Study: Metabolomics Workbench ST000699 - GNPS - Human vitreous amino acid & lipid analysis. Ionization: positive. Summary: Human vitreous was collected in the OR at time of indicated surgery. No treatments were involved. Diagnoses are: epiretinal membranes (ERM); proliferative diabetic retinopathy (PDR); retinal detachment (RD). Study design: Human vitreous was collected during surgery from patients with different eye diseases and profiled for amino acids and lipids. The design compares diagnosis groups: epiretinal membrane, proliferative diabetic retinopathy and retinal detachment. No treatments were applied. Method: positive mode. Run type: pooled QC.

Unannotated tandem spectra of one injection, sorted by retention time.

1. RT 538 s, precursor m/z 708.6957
peakList = [(59.0630, 16), (88.1144, 1), (264.2683, 1), (313.2713, 1), (407.3154, 1), (409.3307, 5), (411.3472, 11), (435.3456, 10), (437.3604, 2), (463.3801, 2), (491.4038, 1), (521.4537, 1), (547.4749, 1), (549.4946, 1), (575.5012, 11), (603.5385, 3), (632.6294, 4), (650.6481, 1), (691.4837, 1), (706.4203, 1), (708.6957, 100)]

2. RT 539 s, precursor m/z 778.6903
peakList = [(88.1136, 12), (221.0460, 18), (237.0457, 8), (239.0570, 8), (253.0411, 6), (461.2910, 11), (465.4069, 6), (467.4150, 8), (473.3289, 9), (489.3214, 8), (491.3177, 5), (491.3369, 14), (505.3918, 6), (547.4744, 14), (549.4919, 14), (575.5068, 49), (577.5250, 6), (672.6129, 6), (725.6055, 8), (731.5788, 8), (743.6180, 100), (761.6365, 30)]

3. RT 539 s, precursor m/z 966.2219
peakList = [(147.0657, 1), (221.0853, 6), (281.0523, 1), (355.0713, 2), (400.9840, 2), (415.0352, 1), (460.9515, 1), (474.9994, 2), (534.9736, 4), (549.0189, 4), (594.9357, 3), (608.9961, 3), (623.0482, 1), (668.9557, 10), (683.0057, 6), (757.0230, 12), (771.0735, 8), (845.0957, 25), (859.1552, 1), (933.1670, 40), (949.1982, 21), (966.2274, 100)]

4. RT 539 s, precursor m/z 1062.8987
peakList = [(310.3125, 6), (413.2634, 15), (670.4802, 2), (672.6244, 100), (777.5644, 2), (1045.8254, 14), (1062.9059, 52)]

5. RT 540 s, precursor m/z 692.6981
peakList = [(59.0625, 11), (60.0887, 1), (301.1388, 3), (339.2898, 2), (369.3446, 1), (393.3308, 3), (414.2528, 4), (577.5157, 4), (595.2492, 4), (657.5762, 11), (657.6555, 9), (674.6449, 3), (674.6694, 3), (675.5723, 2), (675.5980, 4), (690.5293, 2), (692.6985, 100)]

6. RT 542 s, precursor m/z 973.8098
peakList = [(59.0619, 1), (88.1164, 1), (102.1281, 4), (103.1381, 1), (184.0815, 1), (445.3492, 1), (691.5533, 1), (847.5318, 2), (851.7444, 1), (886.7455, 3), (886.7749, 1), (891.6847, 6), (891.7275, 2), (913.6048, 4), (929.5914, 1), (938.7904, 3), (956.7928, 1), (956.8112, 2), (970.6959, 1), (973.8107, 100)]

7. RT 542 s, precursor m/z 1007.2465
peakList = [(59.0606, 29), (88.1146, 72), (360.9962, 62), (617.1646, 81), (945.1276, 100)]

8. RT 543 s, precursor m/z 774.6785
peakList = [(88.1130, 100), (184.0742, 53), (295.1196, 11)]

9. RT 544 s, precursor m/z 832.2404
peakList = [(147.0658, 5), (207.0326, 5), (221.0844, 24), (239.0950, 4), (266.9993, 8), (281.0511, 34), (295.1035, 8), (299.0621, 12), (326.9658, 4), (341.0181, 18), (355.0693, 71), (359.0284, 4), (369.1213, 4), (400.9844, 7), (415.0363, 22), (429.0883, 31), (489.0555, 6), (503.1075, 32), (577.1256, 17), (815.2127, 10), (829.5609, 6), (832.2368, 100)]

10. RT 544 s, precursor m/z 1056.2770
peakList = [(221.0835, 8), (281.0576, 2), (474.9958, 4), (534.9700, 5), (549.0176, 3), (668.9575, 10), (683.0048, 7), (711.1039, 3), (742.9846, 2), (757.0245, 5), (771.0795, 6), (831.0359, 3), (845.0884, 11), (919.1196, 7), (933.1630, 44), (933.2017, 7), (949.1996, 37), (1007.1848, 8), (1021.2219, 6), (1039.2394, 11), (1039.2776, 7), (1056.2760, 100)]

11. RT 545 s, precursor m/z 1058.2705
peakList = [(221.0857, 6), (281.0461, 3), (536.9664, 5), (551.0236, 5), (610.0193, 5), (666.5890, 3), (670.9644, 6), (759.0477, 4), (773.0803, 4), (845.1049, 8), (846.1008, 4), (847.0759, 17), (847.1093, 5), (935.1619, 28), (935.1985, 3), (950.2073, 3), (950.2474, 2), (951.1891, 31), (951.2261, 4), (1041.2314, 6), (1041.2609, 14), (1058.2706, 100)]

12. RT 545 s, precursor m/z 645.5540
peakList = [(109.1003, 2), (123.1131, 2), (135.1181, 4), (147.1200, 3), (149.1330, 4), (161.1299, 4), (173.1358, 2), (183.2066, 4), (217.1942, 2), (257.2290, 2), (259.2365, 4), (259.2486, 6), (273.2674, 3), (285.2420, 2), (287.2793, 2), (367.3275, 2), (367.3378, 3), (369.3528, 100), (645.5582, 42)]

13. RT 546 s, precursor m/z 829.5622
peakList = [(184.0710, 38), (600.5150, 10), (686.5422, 21), (686.6451, 100), (769.1475, 34), (769.3855, 62)]

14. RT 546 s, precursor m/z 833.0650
peakList = [(221.0845, 23), (222.0851, 8), (266.9991, 6), (281.0516, 35), (282.0527, 19), (295.1031, 5), (299.0622, 7), (341.0180, 13), (342.0180, 9), (355.0707, 100), (356.0717, 78), (400.9849, 4), (415.0364, 12), (416.0379, 11), (429.0871, 16), (430.0903, 17), (503.1065, 13), (504.1083, 17), (577.1292, 5), (578.1250, 11), (816.2133, 7), (830.5645, 4)]

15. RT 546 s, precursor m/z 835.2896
peakList = [(221.0844, 27), (222.0854, 14), (223.0825, 12), (281.0515, 36), (282.0532, 25), (283.0498, 25), (341.0182, 10), (342.0191, 11), (355.0706, 88), (356.0721, 100), (357.0691, 97), (358.0698, 55), (417.0364, 12), (429.0911, 10), (430.0889, 17), (431.0877, 18), (432.0872, 15), (504.1078, 15), (505.1042, 20), (506.1069, 20), (580.1235, 14), (818.2106, 20)]

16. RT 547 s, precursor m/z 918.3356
peakList = [(100.1126, 2), (102.1284, 34), (103.0877, 1), (103.1301, 4), (601.5181, 11), (602.5174, 3), (604.5318, 1), (637.4626, 1), (882.7215, 2), (882.7512, 16), (918.3309, 100)]

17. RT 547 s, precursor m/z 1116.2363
peakList = [(221.0847, 5), (594.9362, 2), (608.9865, 4), (668.9492, 2), (683.0051, 4), (728.9228, 5), (742.9726, 8), (816.9911, 17), (831.0426, 9), (905.0615, 59), (993.1343, 79), (1009.1644, 100), (1081.2200, 4), (1099.2119, 24), (1116.2432, 94)]

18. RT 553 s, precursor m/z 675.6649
peakList = [(360.3525, 48), (640.6281, 100), (658.6395, 3), (675.6654, 15)]

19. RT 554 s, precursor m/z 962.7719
peakList = [(267.2080, 1), (309.2223, 2), (339.2880, 2), (599.5017, 3), (601.5182, 23), (617.5208, 1), (623.5064, 3), (625.5206, 6), (627.5335, 1), (645.4866, 3), (647.5003, 3), (909.7203, 1), (927.7405, 47), (945.7513, 3), (962.7703, 100)]

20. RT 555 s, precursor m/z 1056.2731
peakList = [(221.0845, 7), (281.0515, 2), (341.0203, 1), (355.0732, 2), (415.0378, 2), (475.0039, 2), (534.9711, 3), (549.0165, 3), (594.9370, 2), (608.9879, 2), (623.0401, 2), (668.9551, 6), (683.0062, 7), (757.0284, 11), (771.0734, 7), (845.0970, 25), (859.1474, 2), (919.0979, 1), (933.1624, 61), (949.1995, 55), (1039.2528, 13), (1056.2745, 100)]

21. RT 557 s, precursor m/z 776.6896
peakList = [(88.1125, 33), (118.0859, 1), (119.0263, 2), (369.3594, 2), (432.3493, 1), (477.3964, 1), (503.3642, 2), (505.3849, 1), (523.4776, 1), (549.4777, 1), (577.5054, 3), (577.5205, 2), (640.6297, 1), (675.6601, 1), (712.4633, 1), (716.5357, 1), (758.5709, 1), (776.6840, 100)]

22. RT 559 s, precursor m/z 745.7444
peakList = [(88.0782, 4), (88.1133, 86), (687.5695, 4), (745.7427, 100)]

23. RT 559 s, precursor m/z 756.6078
peakList = [(337.2410, 18), (355.2506, 6), (360.3568, 1), (373.2660, 1), (397.2902, 2), (416.3062, 2), (636.5330, 1), (696.5824, 37), (714.5809, 1), (714.6096, 2), (756.6042, 100)]

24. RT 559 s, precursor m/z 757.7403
peakList = [(69.0472, 4), (100.1138, 13), (337.2427, 29), (338.2427, 23), (355.2518, 15), (356.2629, 10), (373.2664, 3), (398.3008, 5), (415.2971, 3), (416.3151, 3), (634.5488, 2), (696.5840, 9), (697.5880, 100), (714.5850, 2), (715.5903, 10), (740.5214, 3), (757.7437, 44)]

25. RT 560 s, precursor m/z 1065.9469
peakList = [(149.0226, 9), (167.0332, 3), (261.1480, 3), (279.1578, 7), (360.3503, 4), (391.2837, 100), (408.3079, 5), (640.6259, 70), (658.6370, 5), (675.6647, 27), (1065.9371, 28)]

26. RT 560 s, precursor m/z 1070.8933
peakList = [(413.2661, 92), (414.2706, 3), (640.6177, 3), (663.4519, 3), (680.6182, 100), (1070.8956, 100)]

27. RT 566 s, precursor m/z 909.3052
peakList = [(221.0846, 29), (222.0850, 17), (223.0821, 12), (281.0512, 25), (282.0522, 18), (283.0488, 13), (295.1027, 12), (341.0182, 24), (342.0191, 21), (343.0158, 19), (355.0702, 69), (356.0713, 66), (357.0687, 64), (358.0685, 32), (429.0886, 77), (430.0896, 97), (431.0873, 100), (432.0871, 67), (505.1042, 12), (506.1043, 11), (892.2274, 29), (906.3243, 15)]

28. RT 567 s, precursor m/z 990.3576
peakList = [(83.0879, 4), (97.0771, 4), (100.1122, 17), (102.1291, 100), (102.8650, 3), (267.2083, 2), (670.4883, 10), (956.1691, 7)]

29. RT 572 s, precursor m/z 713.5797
peakList = [(183.1744, 3), (239.2365, 2), (345.2404, 4), (411.3474, 5), (412.3506, 10), (439.3776, 68), (440.3813, 100), (467.4085, 24), (468.4125, 41), (495.4395, 32), (496.4442, 73), (523.4736, 9), (524.4759, 36), (551.5050, 12), (552.5061, 43), (580.5383, 2), (713.5793, 64)]

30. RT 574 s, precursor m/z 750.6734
peakList = [(88.1126, 12), (451.3673, 3), (453.4073, 1), (477.3893, 6), (479.4178, 5), (491.4126, 2), (493.4400, 2), (505.4211, 1), (521.4510, 3), (522.5188, 1), (549.4839, 22), (561.5056, 2), (563.4961, 1), (563.5206, 2), (577.5149, 4), (715.5783, 3), (715.6279, 1), (715.6556, 2), (733.6041, 2), (733.7357, 3), (743.6265, 1), (750.6651, 100)]

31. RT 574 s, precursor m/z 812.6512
peakList = [(184.0738, 6), (197.0809, 16), (233.1902, 2), (263.1270, 2), (277.1479, 2), (310.1524, 1), (331.1922, 1), (395.3922, 1), (449.4116, 1), (455.3109, 2), (491.3996, 1), (523.4675, 3), (525.4086, 2), (545.4758, 2), (573.4811, 3), (575.4966, 1), (577.4214, 1), (589.5200, 5), (623.5119, 1), (627.5518, 2), (795.6307, 18), (812.6467, 100)]

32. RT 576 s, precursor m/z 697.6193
peakList = [(59.0622, 13), (61.9770, 2), (369.3484, 4), (370.3607, 4), (415.3679, 5), (582.5275, 8), (582.5619, 14), (697.6162, 100)]

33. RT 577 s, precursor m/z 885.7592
peakList = [(263.2386, 2), (339.2888, 4), (550.4944, 7), (572.4717, 3), (573.4860, 30), (574.4907, 58), (575.5012, 57), (576.5062, 100), (577.5133, 6), (578.5123, 5), (588.4802, 4), (598.4894, 5), (600.5082, 4), (601.5249, 2), (602.5219, 4), (611.4664, 5), (612.4660, 5), (625.5229, 5), (626.5229, 9), (850.6992, 5), (868.7108, 51), (882.8953, 4)]

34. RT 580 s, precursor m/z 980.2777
peakList = [(147.0652, 2), (207.0321, 4), (221.0844, 15), (225.0426, 2), (266.9994, 2), (281.0510, 24), (295.1032, 9), (299.0618, 9), (341.0178, 14), (355.0695, 31), (359.0278, 4), (369.1221, 7), (400.9842, 2), (415.0372, 11), (429.0877, 42), (489.0547, 3), (503.1059, 42), (577.1227, 2), (725.1597, 3), (963.2491, 13), (977.1207, 5), (980.2729, 100)]

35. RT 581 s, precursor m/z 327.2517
peakList = [(57.0722, 12), (67.0576, 2), (81.0690, 2), (127.1104, 16), (127.1216, 3), (152.0631, 1), (215.0285, 1), (224.9740, 23), (233.0285, 2), (266.9868, 36), (327.2527, 100)]

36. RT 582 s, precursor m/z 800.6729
peakList = [(161.1325, 3), (184.0855, 1), (265.2548, 2), (393.2902, 3), (491.4247, 6), (493.4192, 10), (501.3789, 4), (501.3955, 7), (501.4206, 8), (527.4105, 25), (545.4729, 3), (575.5019, 7), (577.4854, 2), (577.5149, 60), (600.5024, 8), (601.5161, 4), (782.7694, 3), (783.6680, 4), (800.6695, 100)]

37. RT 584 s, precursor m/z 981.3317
peakList = [(207.0316, 7), (221.0842, 34), (222.0843, 12), (281.0512, 61), (282.0516, 29), (295.1036, 17), (296.1036, 8), (299.0612, 16), (300.0620, 6), (341.0177, 29), (342.0175, 17), (355.0695, 74), (356.0706, 46), (369.1202, 11), (415.0363, 19), (416.0371, 14), (429.0882, 100), (430.0897, 85), (503.1069, 79), (504.1082, 85), (964.2477, 33), (978.1100, 12)]

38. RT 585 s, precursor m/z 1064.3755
peakList = [(100.1104, 5), (100.1149, 5), (102.1285, 100), (184.0701, 9)]

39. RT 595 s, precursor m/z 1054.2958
peakList = [(207.0328, 4), (221.0846, 15), (225.0432, 2), (239.0953, 3), (266.9995, 2), (281.0512, 20), (295.1038, 11), (299.0624, 8), (341.0183, 11), (355.0696, 37), (359.0284, 3), (369.1225, 8), (415.0366, 11), (429.0878, 32), (489.0555, 3), (503.1060, 34), (577.1252, 16), (799.1789, 3), (1021.2325, 3), (1037.2673, 21), (1050.9041, 6), (1054.2909, 100)]

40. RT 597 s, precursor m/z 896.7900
peakList = [(243.2125, 4), (261.2202, 3), (262.2254, 3), (337.2715, 5), (338.2780, 4), (339.2816, 3), (573.4836, 5), (574.4928, 12), (575.4938, 13), (595.4714, 5), (596.4744, 13), (597.4828, 32), (598.4904, 69), (599.4955, 94), (600.5049, 63), (601.5091, 70), (602.5217, 11), (603.5262, 10), (624.5067, 4), (625.5098, 6), (861.7260, 9), (879.7343, 100)]

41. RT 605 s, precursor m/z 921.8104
peakList = [(287.2364, 7), (337.2736, 11), (339.2903, 10), (573.4866, 12), (574.4915, 17), (575.5029, 20), (576.5054, 32), (599.5025, 55), (600.5064, 100), (601.5197, 43), (602.5217, 79), (621.4859, 18), (622.4901, 38), (623.4998, 30), (624.5062, 59), (625.5179, 15), (626.5210, 31), (648.5057, 14), (650.5210, 9), (886.7326, 8), (904.7463, 92), (918.8052, 10)]

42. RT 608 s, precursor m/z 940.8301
peakList = [(88.0770, 1), (88.1131, 17), (599.5078, 1), (603.5305, 4), (619.5292, 1), (625.5138, 3), (627.5294, 2), (629.5484, 5), (880.6309, 1), (880.6855, 1), (923.7404, 2), (923.7784, 1), (937.8489, 1), (940.8228, 100)]

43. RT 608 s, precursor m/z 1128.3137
peakList = [(207.0319, 3), (221.0844, 13), (225.0428, 2), (239.0945, 2), (281.0507, 15), (295.1032, 10), (299.0621, 6), (341.0181, 9), (355.0693, 31), (359.0285, 3), (369.1221, 8), (415.0363, 7), (429.0874, 36), (489.0549, 3), (503.1062, 24), (577.1257, 10), (651.1443, 6), (873.1990, 2), (1095.2545, 4), (1111.2849, 23), (1124.6794, 5), (1128.3091, 100)]

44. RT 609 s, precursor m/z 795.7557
peakList = [(493.4215, 2), (494.4260, 4), (495.4393, 44), (496.4431, 73), (521.4546, 54), (522.4587, 100), (523.4714, 18), (524.4741, 33), (549.4857, 28), (550.4904, 65), (551.5004, 4), (552.5029, 13), (577.5168, 24), (578.5206, 66), (606.5506, 3), (778.6968, 4), (793.1658, 2)]

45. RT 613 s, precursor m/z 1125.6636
peakList = [(88.1136, 83), (279.0951, 46), (599.4954, 10), (847.7432, 6), (862.7254, 19), (878.7131, 19), (951.7337, 83), (1065.7295, 42), (1081.6128, 14), (1108.6241, 21), (1108.6665, 7), (1125.6611, 100)]

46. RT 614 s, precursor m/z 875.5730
peakList = [(263.2368, 4), (264.2403, 2), (573.4850, 9), (574.4898, 12), (575.4968, 45), (576.5041, 79), (577.5086, 100), (578.5121, 50), (579.5251, 5), (580.5261, 3), (599.5012, 14), (600.5042, 37), (601.5090, 69), (602.5130, 41), (603.5260, 18), (604.5279, 9), (840.7380, 3), (855.7371, 4), (857.7490, 20), (858.7510, 32), (872.7741, 3)]

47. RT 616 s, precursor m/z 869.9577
peakList = [(264.2591, 12), (265.2764, 12), (509.4407, 51), (551.5050, 9), (563.5216, 9), (570.5557, 27), (572.5801, 27), (573.4839, 18), (597.4781, 28), (782.5458, 53), (782.5753, 100)]

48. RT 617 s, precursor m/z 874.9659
peakList = [(261.2209, 4), (262.2251, 4), (263.2366, 6), (264.2405, 4), (313.2729, 3), (314.2775, 3), (573.4872, 13), (574.4906, 39), (575.4984, 71), (576.5051, 97), (577.5084, 100), (578.5210, 31), (579.5249, 32), (599.5031, 28), (600.5059, 83), (601.5091, 94), (602.5215, 21), (603.5243, 27), (839.7384, 13), (856.7365, 3), (857.7473, 89), (871.9568, 8)]

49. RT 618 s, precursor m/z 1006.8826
peakList = [(88.1151, 1), (102.1286, 29), (125.1081, 1), (126.0702, 1), (576.5041, 1), (578.5071, 2), (598.4861, 1), (599.4980, 4), (600.4994, 1), (600.5142, 3), (601.5055, 4), (601.5210, 3), (602.5152, 6), (603.5359, 3), (604.5303, 1), (824.7262, 1), (946.6713, 1), (946.7143, 3), (946.7712, 1), (971.8491, 1), (1003.6202, 1), (1006.8765, 100)]

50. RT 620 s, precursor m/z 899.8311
peakList = [(261.2211, 4), (263.2365, 4), (337.2730, 3), (339.2894, 6), (575.5021, 13), (576.5052, 22), (577.5173, 4), (578.5206, 7), (597.4848, 5), (598.4894, 10), (599.5016, 62), (600.5045, 96), (601.5170, 67), (602.5197, 100), (603.5343, 26), (604.5360, 50), (625.5176, 12), (626.5212, 26), (628.5359, 5), (864.7488, 14), (882.7594, 88), (896.8865, 7)]

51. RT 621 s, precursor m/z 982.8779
peakList = [(102.1285, 41), (600.5046, 1), (601.5187, 1), (796.7394, 1), (965.6953, 1), (965.7326, 4), (982.8781, 100)]

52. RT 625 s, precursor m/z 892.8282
peakList = [(59.0636, 1), (88.1137, 20), (323.0941, 1), (575.3808, 1), (576.4952, 1), (577.5213, 3), (579.5323, 3), (587.4933, 1), (589.5189, 1), (591.3775, 1), (593.3898, 1), (599.5134, 1), (601.5248, 1), (605.5410, 1), (605.5756, 1), (827.6650, 4), (845.6689, 1), (857.6867, 2), (857.7151, 4), (875.7173, 2), (875.7529, 1), (892.8245, 100)]

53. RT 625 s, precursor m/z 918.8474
peakList = [(88.1139, 17), (612.8846, 7), (613.8914, 100), (614.8961, 10), (918.8445, 32)]

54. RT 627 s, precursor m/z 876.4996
peakList = [(263.2368, 3), (265.2524, 2), (575.5025, 44), (576.5056, 94), (577.5157, 53), (578.5206, 84), (579.5239, 13), (601.5174, 42), (602.5214, 100), (603.5262, 19), (604.5365, 8), (840.7531, 2), (858.7593, 14), (859.7665, 3)]

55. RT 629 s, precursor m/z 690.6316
peakList = [(161.1328, 3), (369.3502, 45), (370.3542, 100), (371.3575, 66)]

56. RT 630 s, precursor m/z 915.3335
peakList = [(609.8658, 5), (610.8717, 52), (611.8777, 55), (612.8835, 33), (613.8890, 13), (614.8907, 2), (896.8666, 1), (915.3306, 100)]

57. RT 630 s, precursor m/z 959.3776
peakList = [(59.0626, 7), (88.1142, 1), (102.1286, 19), (577.5218, 2), (603.5182, 2), (603.5486, 3), (612.8763, 1), (651.5303, 3), (653.5432, 1), (677.5417, 1), (959.3734, 100)]

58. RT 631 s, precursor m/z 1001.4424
peakList = [(60.0830, 1), (88.1124, 1), (102.1288, 27), (103.1307, 1), (653.5420, 1), (655.5629, 1), (895.8678, 1), (895.9039, 1), (919.2350, 1), (919.2806, 2), (941.6899, 1), (983.8009, 1), (1001.4391, 100)]

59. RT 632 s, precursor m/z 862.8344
peakList = [(265.2533, 2), (549.4857, 3), (561.4875, 6), (563.5027, 100), (565.5190, 37), (575.5032, 39), (577.5187, 52), (589.5187, 79), (591.5343, 12), (603.5345, 44), (845.7570, 6), (860.0134, 3)]

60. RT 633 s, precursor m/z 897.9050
peakList = [(88.1125, 24), (89.1184, 17), (553.4990, 11), (561.4852, 15), (563.5051, 100), (565.5196, 43), (575.5061, 43), (576.5203, 12), (577.5218, 50), (589.5222, 99), (591.5227, 14), (591.5498, 13), (598.5931, 37), (599.5033, 33), (600.5075, 22), (600.6030, 74), (601.5165, 17), (602.5270, 12), (603.5356, 51), (880.7363, 21), (880.7691, 17), (894.9056, 12)]

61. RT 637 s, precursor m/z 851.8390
peakList = [(239.2372, 3), (549.4858, 5), (550.4898, 8), (551.5012, 50), (552.5045, 73), (577.5167, 70), (578.5195, 100), (579.5313, 2), (580.5347, 4), (606.5504, 4), (834.7573, 4), (849.0456, 3)]

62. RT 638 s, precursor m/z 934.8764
peakList = [(102.1283, 42), (934.8737, 100)]

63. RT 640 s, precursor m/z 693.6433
peakList = [(147.1163, 2), (161.1312, 2), (244.2128, 2), (369.3506, 28), (370.3544, 89), (371.3576, 100), (372.3610, 41), (676.6009, 3)]
